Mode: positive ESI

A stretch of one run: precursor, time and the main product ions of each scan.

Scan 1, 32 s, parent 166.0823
# mz,rel. int.
120.0803,100
121.0844,12
131.0495,6

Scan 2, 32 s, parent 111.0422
# mz,rel. int.
77.9972,3
83.0494,5
87.0007,10
99.0073,4
108.0386,4
111.0428,100

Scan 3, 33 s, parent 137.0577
# mz,rel. int.
95.0883,5
106.0397,4
115.0066,5
117.0380,6
118.9202,5
122.0495,10
125.0328,16
126.0433,7
127.9067,6
137.0578,100

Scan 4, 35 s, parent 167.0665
# mz,rel. int.
99.0426,5
108.0888,5
111.0140,7
120.0788,34
121.0809,15
123.0427,6
131.0613,5
136.9327,4
141.0874,6
142.9620,6
150.1003,5
151.0385,8
152.0428,4
152.1028,6
156.0263,7
162.0079,4
167.0699,100

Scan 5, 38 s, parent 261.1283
# mz,rel. int.
74.9392,8
85.0244,13
98.0280,8
100.0791,8
121.0740,9
122.0365,7
123.0457,13
127.0350,13
129.0652,11
136.0669,9
170.9088,7
172.0670,8
173.0488,10
179.0261,9
183.0991,10
185.0720,8
190.0444,10
197.0479,16
209.1151,9
235.0236,11
241.0855,9
261.1292,100

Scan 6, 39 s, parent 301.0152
# mz,rel. int.
159.0742,14
163.0181,7
169.0508,9
176.9692,8
181.0019,8
182.0964,7
184.0805,8
185.0810,9
186.0892,46
198.0417,7
204.0256,10
207.0285,10
219.0433,13
221.0586,100
222.0588,27
223.0575,25
238.1450,7
249.0341,7
263.0584,9
283.0510,8
284.1571,7
299.0852,11

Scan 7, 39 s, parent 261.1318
# mz,rel. int.
98.9823,7
99.0446,5
137.0573,5
140.0687,5
146.0435,6
147.0447,5
151.0726,5
152.0452,6
153.0501,8
161.0243,5
167.0358,5
175.0609,6
176.1066,6
178.0477,8
185.0809,6
197.1340,5
209.0360,5
215.0574,6
233.1312,5
234.0495,6
242.1299,5
261.1333,100

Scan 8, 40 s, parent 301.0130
# mz,rel. int.
107.0582,5
118.0869,6
143.0807,5
144.1052,7
183.1090,6
184.0703,7
185.0848,14
186.0901,30
195.0282,7
204.0265,15
219.0449,12
221.0187,6
221.0584,100
222.0616,14
223.0531,13
233.0011,6
236.1117,5
277.1598,6
282.1462,6
299.0735,6
299.1203,11
301.0135,18

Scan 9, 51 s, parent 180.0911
# mz,rel. int.
96.0675,5
97.0303,7
110.0683,5
118.0436,5
123.0437,6
126.0993,6
127.0052,5
131.9782,7
135.0821,5
137.0597,7
143.1042,14
157.0883,5
158.0287,6
158.9979,5
159.0287,5
159.0690,9
162.0803,9
163.0762,6
171.0852,100
172.0930,11
173.0648,6
180.0918,31

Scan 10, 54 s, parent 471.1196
# mz,rel. int.
115.0429,15
127.0342,9
143.1094,31
145.0526,10
181.0470,9
181.0825,8
187.1044,9
207.0567,9
219.0652,10
267.0836,9
267.1564,8
271.1274,9
274.0668,9
280.0824,11
295.0007,16
297.0286,10
299.1548,13
301.0995,12
313.0086,36
337.1587,12
355.0863,13
471.1132,100

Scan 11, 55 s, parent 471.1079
# mz,rel. int.
115.0371,7
143.0998,12
155.0348,10
164.0334,10
183.0948,13
213.0502,13
228.1042,8
236.9583,9
238.1663,9
239.0120,9
243.0355,7
245.1137,8
295.0054,11
297.0376,9
309.0760,8
313.0616,8
315.1161,13
324.0362,10
326.1392,9
357.1398,8
390.1397,9
471.1106,100

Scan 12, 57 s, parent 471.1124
# mz,rel. int.
125.0962,6
144.1090,6
187.0751,6
189.1249,7
213.0525,9
237.0474,7
238.0420,6
241.0679,6
255.1178,8
271.0749,6
273.0218,6
297.0980,7
308.1496,12
311.1657,7
316.9844,8
347.1440,10
378.2004,7
385.0912,6
445.1679,12
466.4558,6
469.1834,15
471.1108,100

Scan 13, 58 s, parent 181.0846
# mz,rel. int.
90.9447,5
93.0699,7
105.9592,5
110.0356,5
113.9678,6
121.0254,5
123.0808,6
124.0444,4
139.9276,4
139.9605,4
141.9534,10
141.9738,7
143.1051,6
145.0150,5
159.9716,9
164.0673,5
181.0842,100

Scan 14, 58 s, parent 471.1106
# mz,rel. int.
138.0574,5
194.9695,7
198.9993,6
215.0298,6
219.0104,7
243.1085,6
256.9446,9
266.0902,7
267.1188,10
268.1255,6
276.9923,9
285.1117,7
311.1200,6
317.0786,6
343.0804,7
354.0705,7
355.8982,6
435.1680,9
436.5305,6
452.2077,8
453.0915,6
471.1113,100

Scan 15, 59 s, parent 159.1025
# mz,rel. int.
97.0642,16
99.0821,6
106.9886,7
117.0347,6
123.0811,5
141.0903,100
148.9618,4
159.1023,12

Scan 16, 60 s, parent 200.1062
# mz,rel. int.
85.0625,9
94.0648,8
95.0478,13
107.0519,7
120.0182,7
123.0416,38
125.0259,8
128.9421,11
135.1146,8
135.9446,7
137.0571,15
140.0457,100
155.0681,39
158.0056,8
159.9694,12
167.0671,13
173.0802,21
181.0474,13
181.0851,41
188.0648,10
189.0926,8
200.1085,84

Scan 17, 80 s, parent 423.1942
# mz,rel. int.
139.0402,19
149.0526,6
151.0521,5
152.0449,5
181.0800,5
223.0948,100
224.0938,6
225.1080,27
273.0907,5
291.0823,15
301.1233,5
321.0733,5
364.0422,5

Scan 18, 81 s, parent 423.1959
# mz,rel. int.
123.0436,22
139.0402,9
171.0568,5
203.1109,5
207.1054,6
223.0950,100
224.0950,12
225.1093,78
235.0909,7
251.1011,4
291.0860,30
292.0921,8

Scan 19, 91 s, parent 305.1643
# mz,rel. int.
82.0720,8
93.0689,7
94.0394,6
113.9597,5
137.0577,100
138.0585,5
139.0376,7
139.0672,7
163.0789,6
165.0937,11
189.0829,6
198.1475,5
210.0623,11
213.0890,5
219.0851,6
236.0771,8
241.0860,9
252.0665,7
268.1623,7
288.1727,6
297.0726,8
303.1447,7

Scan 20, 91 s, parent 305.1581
# mz,rel. int.
94.0464,2
107.0678,3
137.0596,37
138.0640,6
151.0375,2
185.9717,2
191.0757,2
212.8778,2
219.0544,2
245.1143,2
273.1233,2
290.2737,2
290.9420,2
303.1262,2
303.2133,2
305.1593,100

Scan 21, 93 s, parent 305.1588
# mz,rel. int.
76.0391,1
107.0492,2
109.0987,2
122.0350,2
137.0594,33
138.0614,13
144.1038,2
152.0510,2
182.0445,2
185.1050,2
203.1072,2
209.0618,2
210.0744,2
211.0745,2
241.0829,2
258.0004,1
260.2875,2
267.8905,2
273.1196,3
285.2069,2
287.1776,2
305.1568,100

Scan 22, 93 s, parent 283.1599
# mz,rel. int.
89.0501,76
98.9633,51
127.0417,65
133.0669,59
134.0873,70
157.1102,100
177.1120,100
189.0917,73
190.9700,97
194.0666,51
201.9964,70
212.9493,57
223.0898,59
225.0940,62
235.0599,68
238.0724,86
239.0079,54
253.0753,59
253.0892,81
260.0752,73
265.1477,70
275.1305,65

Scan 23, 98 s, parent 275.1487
# mz,rel. int.
117.0302,4
126.0994,6
131.0519,5
132.0614,4
141.0866,4
162.0390,4
172.0341,7
177.0033,5
177.0931,4
179.0664,12
188.0033,4
208.9904,7
213.0006,5
222.1096,8
228.0074,5
231.1215,6
232.0662,5
244.0508,4
245.0170,4
273.1255,4
275.1455,100

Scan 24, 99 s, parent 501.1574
# mz,rel. int.
121.0646,7
137.0580,19
151.0385,8
155.0133,8
157.0611,8
181.0802,8
194.0202,8
222.0633,11
241.1092,7
247.9309,8
263.0426,7
283.1247,10
308.0841,8
311.1339,8
311.2289,7
320.0874,18
323.1480,12
343.1216,9
371.0967,8
401.1662,7
499.1285,11
501.1618,100

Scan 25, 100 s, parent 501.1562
# mz,rel. int.
137.0723,5
139.0383,7
161.0618,6
185.0806,7
187.0868,5
189.0496,5
251.0424,6
284.0775,5
285.1625,8
293.0970,5
307.1508,5
334.1650,6
341.1701,6
344.0390,6
365.0082,6
395.0145,7
442.0409,6
457.1505,6
464.1205,6
499.1302,11
499.1654,6
501.1612,100

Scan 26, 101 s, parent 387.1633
# mz,rel. int.
97.0639,8
118.0898,9
128.9837,10
133.0390,7
165.0895,7
197.1185,8
217.0359,9
226.1669,7
236.1378,9
249.1152,7
253.9646,12
254.1419,8
259.1385,10
298.0430,8
313.1947,8
332.0495,7
341.0686,13
371.1589,8
379.6725,7
385.0965,9
385.1844,12
387.1649,100

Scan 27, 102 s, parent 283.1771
# mz,rel. int.
87.0373,5
89.0583,83
107.0714,18
133.0854,100
151.0398,7
151.1028,5
170.0674,7
175.1012,7
177.1116,43
178.1124,7
185.0831,11
187.0406,8
196.0644,6
201.9733,6
210.0670,5
221.0820,8
225.0903,8
225.1319,5
239.1470,14
241.0723,8
264.0924,5
281.1515,10

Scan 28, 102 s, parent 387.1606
# mz,rel. int.
85.0254,5
165.1290,4
176.0642,4
183.0617,11
186.0937,8
198.0903,5
206.1289,5
207.0928,4
215.0163,10
221.0454,5
225.0447,5
227.0868,4
254.1494,13
262.0294,4
267.0312,4
295.1833,4
327.0211,5
350.1693,4
357.9930,5
371.1804,4
379.9933,4
387.1623,100

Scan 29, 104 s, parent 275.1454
# mz,rel. int.
95.0474,8
97.1038,7
105.0657,9
116.0708,8
131.9487,7
142.0468,7
143.0966,7
153.0778,12
157.0901,9
163.0883,9
165.0948,8
171.0953,8
182.9957,13
214.9668,6
216.9415,6
229.1117,7
233.1441,6
241.0907,9
264.9944,11
265.1606,11
272.8636,9
275.1473,100

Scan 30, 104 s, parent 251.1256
# mz,rel. int.
84.0436,6
89.0593,12
133.1036,5
135.0455,5
180.0573,5
188.9388,4
189.0574,5
190.0364,4
194.0903,5
195.1335,6
195.9692,4
199.0737,4
200.0706,6
209.0682,4
219.0159,4
219.0816,5
220.0636,5
233.1094,6
233.1590,3
235.0425,4
235.0692,4
251.1276,100

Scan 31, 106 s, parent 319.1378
# mz,rel. int.
103.0989,6
121.0634,10
137.0549,6
179.0350,6
181.0548,6
181.0919,6
194.0868,6
200.0990,6
222.9572,6
223.0985,7
228.1328,6
236.0996,7
242.0902,9
261.1325,11
274.1529,6
278.1513,10
281.1006,11
300.1879,6
303.1410,11
317.1657,11
317.1999,6
319.1379,100

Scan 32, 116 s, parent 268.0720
# mz,rel. int.
122.0546,78
128.0761,71
130.0390,71
131.9711,73
135.0676,61
137.0661,59
154.9537,71
167.0662,51
171.0551,83
189.0002,54
189.0933,68
197.1237,59
197.8798,59
205.1012,59
205.1270,63
206.0576,59
208.0317,61
219.0662,61
221.0578,66
232.1408,59
245.0647,100
249.1416,73

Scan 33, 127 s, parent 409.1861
# mz,rel. int.
107.0881,2
122.0621,2
158.0406,2
183.0548,2
184.0778,3
207.0999,2
218.1347,1
223.0972,4
225.1073,2
241.1435,5
269.0878,2
288.0911,2
295.1118,2
326.1070,2
331.1925,2
373.7925,2
388.0829,2
391.1932,15
392.2033,2
407.1245,2
407.1987,2
409.1880,100

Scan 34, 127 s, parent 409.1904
# mz,rel. int.
141.1093,16
151.0372,14
193.0848,17
203.0661,17
207.0950,15
209.0777,17
219.0324,14
223.0939,40
225.1096,22
241.1466,19
271.1139,15
278.1467,19
313.1297,17
317.1468,18
330.1523,14
370.1521,19
375.1280,23
391.1977,100
392.1962,39
407.1371,17
407.1903,63
407.6723,15

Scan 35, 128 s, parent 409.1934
# mz,rel. int.
117.0744,20
131.0740,19
147.1174,19
151.0780,22
161.0616,20
168.0797,43
181.1012,25
184.0780,28
185.0451,23
193.0887,30
209.0846,70
211.1639,20
221.0973,23
241.1450,34
253.1051,27
309.1208,20
368.1298,24
391.1961,100
392.2032,30
399.0702,28
407.2170,33
407.6683,31

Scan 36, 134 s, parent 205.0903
# mz,rel. int.
85.0632,4
93.0688,7
109.0656,6
111.0794,6
124.0386,5
127.0773,5
139.0418,11
147.1158,10
150.0319,7
153.9735,5
154.0795,11
161.0648,29
162.1417,5
170.1321,10
171.0307,8
179.0009,7
186.1222,6
187.0908,15
189.0465,7
205.0886,100

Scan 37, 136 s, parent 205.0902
# mz,rel. int.
91.0592,4
95.0456,4
115.0203,7
115.0741,4
132.0535,4
148.9918,4
149.0982,16
161.0652,14
163.0281,5
168.9501,4
179.9523,7
182.0924,5
183.0843,27
187.0739,8
187.0985,6
189.0867,7
189.1229,5
194.2404,5
205.0901,100

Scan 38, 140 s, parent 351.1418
# mz,rel. int.
81.0330,1
99.0429,2
113.0861,2
116.0618,2
128.0421,2
131.0705,2
134.0304,1
153.0928,1
177.0615,1
190.0589,1
202.1607,2
232.0552,2
239.0312,1
252.0500,1
275.0862,2
292.1761,2
328.9908,2
331.1729,1
332.1755,2
349.1883,5
349.2520,1
351.1428,100

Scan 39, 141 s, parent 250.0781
# mz,rel. int.
81.0659,8
97.0256,26
98.9774,8
107.0470,27
110.9716,7
115.0367,13
123.0788,10
128.0218,14
147.0815,7
158.9974,10
170.9943,10
176.0345,13
176.9880,10
189.0066,8
193.0643,36
194.0459,7
201.0035,7
203.0362,12
219.0186,8
221.0403,23
237.0275,17
250.0797,100

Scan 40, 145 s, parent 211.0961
# mz,rel. int.
93.0680,8
99.0422,7
106.0794,8
119.0452,7
123.0787,5
129.0522,11
135.0809,5
148.1167,6
153.0915,6
154.0632,8
155.0782,10
157.1001,15
159.0595,7
165.1500,8
167.0643,9
167.9626,9
175.9720,6
183.0759,6
187.0186,6
193.0868,10
193.1307,8
211.0945,100

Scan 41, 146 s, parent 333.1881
# mz,rel. int.
107.0499,3
111.0440,2
120.0855,3
123.0459,3
131.0518,3
137.0587,10
149.0584,8
150.0927,3
153.0535,3
161.0590,3
163.0686,3
163.1093,3
167.0829,4
182.0681,2
201.1276,3
213.0959,3
225.1724,3
233.0775,3
243.1052,3
313.1585,2
331.1548,3
333.1886,100

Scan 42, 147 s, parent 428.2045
# mz,rel. int.
104.1053,8
107.0793,5
125.0922,7
163.0142,4
184.0734,86
193.0517,4
209.1112,6
217.1203,7
225.1073,10
240.0291,5
251.1336,7
258.1079,5
267.1561,12
301.6696,5
306.9428,4
375.1117,5
386.6621,5
410.1959,5
415.2074,4
426.2029,8
426.2465,4
428.1993,100

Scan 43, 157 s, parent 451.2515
# mz,rel. int.
147.0460,1
156.0723,1
165.0177,2
167.0674,2
177.0527,2
181.0499,4
194.0351,1
198.0680,1
207.0984,2
209.0778,2
221.0844,1
227.0911,10
251.1174,2
267.1668,1
271.0514,1
283.1519,1
291.0870,1
301.1109,2
431.2715,1
433.1964,1
448.1463,1
451.2515,100

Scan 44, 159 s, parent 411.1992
# mz,rel. int.
99.0428,3
109.0632,4
123.0477,4
203.1444,5
209.1097,4
209.1534,3
211.0503,3
223.0909,4
239.0693,3
247.1353,3
254.1349,3
267.0537,4
293.1020,3
297.0561,4
313.1055,3
329.0441,4
363.1668,4
373.2419,4
389.6969,3
409.1843,8
409.2213,26
411.1973,100

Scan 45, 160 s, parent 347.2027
# mz,rel. int.
128.0651,7
137.0589,6
149.1025,7
151.0377,11
163.1131,8
167.1035,7
179.0711,8
181.0515,6
187.0611,7
195.0423,6
203.0035,7
207.0613,30
243.1068,7
257.8416,7
258.0790,8
277.1206,7
293.1717,7
303.1234,18
303.1855,7
314.0963,7
345.1812,13
347.2047,100

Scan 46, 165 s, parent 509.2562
# mz,rel. int.
267.1564,100
268.1606,12
451.2496,5
509.2557,30

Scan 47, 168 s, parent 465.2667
# mz,rel. int.
137.0592,6
145.0532,1
151.0382,10
152.0440,1
153.1257,2
169.0522,1
183.1024,1
235.0953,1
267.1587,1
285.1116,1
295.0832,2
295.1323,1
296.0807,1
297.1096,1
313.0988,1
317.1343,2
335.1361,1
342.1452,1
409.1707,1
463.2039,1
463.2509,1
465.2665,100

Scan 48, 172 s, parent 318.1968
# mz,rel. int.
87.0419,16
89.0576,58
91.0730,10
102.0639,21
124.0791,24
133.0870,100
134.0915,10
146.0938,16
155.0975,28
156.1071,9
165.0558,9
167.0322,43
175.0955,11
177.1110,34
178.1143,8
181.0488,11
183.1015,15
197.0516,8
221.1393,10
245.1234,10
255.0993,8
283.1547,12

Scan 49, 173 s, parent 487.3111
# mz,rel. int.
87.0431,11
89.0586,92
103.0739,17
133.0854,100
147.0997,17
167.0733,10
177.1119,64
191.1253,18
199.0753,10
209.1441,14
216.0871,11
221.1379,31
235.1539,21
236.1574,10
279.1803,14
293.1910,10
323.2084,18
367.2355,12
371.2397,11
391.1347,15
485.2759,20
487.3074,67

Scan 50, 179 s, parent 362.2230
# mz,rel. int.
80.0524,11
87.0442,4
89.0580,72
102.0680,15
111.0717,6
124.0804,19
131.0704,4
133.0846,100
134.0897,6
142.0921,4
146.0938,9
155.0992,35
168.1109,5
177.1125,52
199.1240,11
221.1404,17
309.2008,5

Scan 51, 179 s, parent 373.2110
# mz,rel. int.
89.0585,100
102.0672,9
109.0998,8
124.0779,14
133.0837,57
134.0854,9
135.1161,13
144.0774,43
155.1007,8
166.0895,51
175.0934,7
177.1121,23
181.0817,7
188.1003,33
193.1560,21
210.1177,14
211.1702,48
212.1743,13
317.1794,7
329.1525,8
353.1357,7
373.2073,13

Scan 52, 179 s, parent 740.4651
# mz,rel. int.
87.0414,10
89.0573,24
133.0842,41
167.0664,4
168.9753,5
177.1113,14
181.0538,4
193.0966,4
198.0748,5
207.1013,6
221.1438,5
335.1777,5
395.1785,4
407.2393,6
429.1150,5
429.1545,7
431.1764,5
723.4427,20
724.4425,13
725.4410,6
737.3905,5
740.4685,100

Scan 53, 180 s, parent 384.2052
# mz,rel. int.
89.0568,10
105.0259,2
133.0882,7
139.0172,2
166.0879,7
177.1109,4
188.1022,3
205.0166,3
210.1148,7
225.1044,2
244.0666,2
265.1466,2
278.0918,3
318.0426,2
324.1035,2
357.1353,2
360.1967,3
365.2213,3
381.2244,3
381.6963,6
382.1990,11
384.2059,100

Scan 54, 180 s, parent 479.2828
# mz,rel. int.
107.0469,11
129.0525,3
133.0642,3
137.0597,13
151.0367,3
151.0757,5
187.0737,3
187.1122,7
195.0977,6
221.0957,3
249.1186,4
281.1485,5
282.1534,3
287.1311,3
313.1364,3
331.1555,9
343.1566,3
367.1496,5
385.1689,3
423.1795,4
477.2439,4
479.2820,100

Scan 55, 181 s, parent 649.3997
# mz,rel. int.
89.0588,48
133.0845,80
134.0894,12
155.0781,13
175.0958,14
177.1114,59
221.1357,13
225.1199,14
271.0994,17
283.1830,12
307.1506,13
325.2049,16
335.1468,18
337.1613,13
351.1753,35
351.2082,13
363.1299,13
365.1610,26
387.0753,16
411.2630,13
543.3594,14
649.3949,100

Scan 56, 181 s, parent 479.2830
# mz,rel. int.
85.0261,2
107.0468,10
137.0619,11
151.0749,3
167.0740,3
187.1100,3
189.0938,5
195.0960,5
203.0715,2
213.0877,2
253.1167,2
267.1311,2
281.1520,4
295.0969,2
305.1221,2
331.1509,5
367.1490,2
395.1960,3
417.1766,2
452.2182,2
463.2125,3
479.2820,100

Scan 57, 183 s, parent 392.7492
# mz,rel. int.
89.0579,100
90.0631,14
114.1112,11
133.0854,69
144.0754,18
155.0971,11
164.0839,12
167.0702,12
177.0860,17
177.1141,71
179.0665,11
188.1006,16
199.1205,11
221.1358,30
222.0954,12
232.1250,16
243.1616,16
262.1543,83
265.1649,15
384.2333,17
391.1744,25
391.2085,39

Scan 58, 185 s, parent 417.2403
# mz,rel. int.
86.0944,20
87.0399,7
89.0585,100
133.0849,83
143.1185,18
144.0763,75
146.0953,10
155.0988,33
166.0898,68
167.0690,27
171.1109,10
177.1135,50
188.1035,61
199.1187,8
210.1166,41
221.1345,18
232.1329,10
254.1431,13
256.1643,15
284.1582,31
406.2468,13
417.2371,14

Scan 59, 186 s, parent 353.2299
# mz,rel. int.
87.0439,3
138.0669,2
169.0985,2
175.1170,2
177.1086,3
197.0122,2
201.1215,2
205.1047,2
211.0979,2
237.1139,6
249.0663,2
258.0859,2
265.1711,2
289.1206,2
306.0840,2
318.2074,2
331.1284,2
335.1633,2
335.2212,7
351.1804,10
351.2177,11
353.2301,100

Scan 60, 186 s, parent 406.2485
# mz,rel. int.
87.0424,11
89.0578,63
102.0671,14
124.0801,26
131.0684,6
133.0848,100
134.0884,13
146.0903,11
155.0990,30
168.1077,10
177.1101,35
181.0465,5
191.0714,7
192.0787,5
195.0995,7
199.1234,18
207.1010,6
221.0766,5
221.1390,19
243.1457,7
387.1324,5
406.2536,7

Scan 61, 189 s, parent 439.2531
# mz,rel. int.
87.0404,6
89.0579,100
113.0572,6
124.0778,8
133.0857,67
144.0771,36
146.0978,10
155.1003,21
166.0894,74
177.1100,28
188.1021,37
192.0719,5
199.1232,13
210.1174,30
221.1381,27
232.1352,19
243.1506,7
251.1230,7
265.1655,6
283.1838,10
323.1849,5
437.2464,33

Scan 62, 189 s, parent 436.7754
# mz,rel. int.
89.0580,100
102.0660,6
117.0891,6
133.0852,62
144.0751,24
146.0951,11
155.0993,25
166.0930,29
167.0701,6
177.1152,22
181.0498,7
188.1041,20
199.1247,11
210.1118,10
221.1387,33
232.1270,9
263.1262,6
265.1640,8
417.2426,6
434.1937,6
435.1613,7
435.2336,23

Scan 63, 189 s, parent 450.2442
# mz,rel. int.
89.0577,11
117.0903,2
133.0855,8
135.0859,3
137.0612,2
144.0775,3
166.0930,3
177.1146,4
188.1011,5
210.1160,3
232.1290,4
249.1455,2
262.1314,2
298.1670,2
370.1586,3
433.2556,2
439.2569,6
439.7588,3
447.2353,9
447.7360,15
448.2515,4
450.2436,100
